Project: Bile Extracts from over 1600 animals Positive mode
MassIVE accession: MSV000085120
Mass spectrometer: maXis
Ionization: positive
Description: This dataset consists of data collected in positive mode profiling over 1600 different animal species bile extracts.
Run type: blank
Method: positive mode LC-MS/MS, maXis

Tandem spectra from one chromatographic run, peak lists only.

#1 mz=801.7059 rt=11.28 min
- VS [70-100%]: 226.950
- M [10-30%]: 158.963, 200.951, 799.673
- W [0-10%]: 210.060, 226.898, 255.977, 294.942, 298.014, 336.938, 342.912, 362.881, 362.924, 430.910, 520.499, 711.664, 797.665, 797.704, 798.694, 799.627, 799.727, 799.804

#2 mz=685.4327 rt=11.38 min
- VS [70-100%]: 685.436
- M [10-30%]: 158.959, 226.953, 683.621
- W [0-10%]: 265.145, 276.947, 343.233, 348.982, 585.560, 682.563, 683.545

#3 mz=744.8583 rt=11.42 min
- VS [70-100%]: 200.950
- S [30-70%]: 226.951, 270.976, 741.672
- M [10-30%]: 134.996, 158.960, 336.923, 362.936, 472.916, 742.690
- W [0-10%]: 132.991, 159.967, 268.946, 269.990, 323.164, 336.981, 337.951, 404.899, 406.962, 571.537, 679.589, 742.609

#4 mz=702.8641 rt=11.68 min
- VS [70-100%]: 226.951
- M [10-30%]: 158.965, 362.925
- W [0-10%]: 294.937, 700.634

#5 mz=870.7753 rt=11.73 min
- VS [70-100%]: 226.950
- M [10-30%]: 158.965, 294.935, 362.922, 430.916
- W [0-10%]: 176.055, 239.107, 326.943, 427.138, 438.961, 448.931, 498.894, 566.880, 867.724

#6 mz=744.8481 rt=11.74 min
- VS [70-100%]: 200.951
- S [30-70%]: 270.974
- M [10-30%]: 134.999, 158.956, 226.949, 269.986, 270.943, 336.920, 741.661, 742.654
- W [0-10%]: 134.014, 181.077, 201.940, 227.935, 268.079, 293.215, 379.176, 404.923, 468.977, 680.603, 681.595, 741.577

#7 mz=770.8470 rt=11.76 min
- VS [70-100%]: 226.949
- M [10-30%]: 158.965, 362.923
- W [0-10%]: 227.957, 294.932, 430.907

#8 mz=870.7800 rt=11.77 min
- VS [70-100%]: 226.950
- M [10-30%]: 158.963, 362.918, 430.913
- W [0-10%]: 197.085, 211.087, 226.866, 227.944, 228.950, 249.192, 256.961, 295.952, 336.920, 460.861, 464.912, 498.896, 540.899, 617.528, 634.879, 735.653, 868.795

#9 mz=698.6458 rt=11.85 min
- VS [70-100%]: 226.950
- S [30-70%]: 158.965
- W [0-10%]: 176.071, 222.986, 226.895, 270.981, 292.966, 294.909, 294.940, 294.972, 320.205, 362.874, 362.916, 430.893

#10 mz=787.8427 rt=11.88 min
- VS [70-100%]: 226.951
- M [10-30%]: 158.961, 243.940, 362.914, 430.917
- W [0-10%]: 107.946, 200.954, 204.005, 210.122, 270.977, 309.027, 309.986, 311.003, 311.917, 312.978, 373.352, 379.921, 404.980, 448.945, 784.708, 785.664, 785.715

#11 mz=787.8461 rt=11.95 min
- VS [70-100%]: 226.951
- M [10-30%]: 158.966, 243.944, 294.933, 362.930, 784.715, 785.702
- W [0-10%]: 172.995, 176.060, 200.953, 243.920, 270.984, 311.914, 312.018, 313.038, 321.210, 378.939, 379.919, 430.909, 529.455, 785.441, 785.614

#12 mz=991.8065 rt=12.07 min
- VS [70-100%]: 226.950
- M [10-30%]: 200.947, 216.923, 226.907, 294.934, 311.926, 362.925, 379.914, 430.912, 447.899, 583.874
- W [0-10%]: 140.068, 158.955, 158.972, 243.936, 315.002, 336.927, 380.959, 431.904, 448.974, 515.903, 651.869
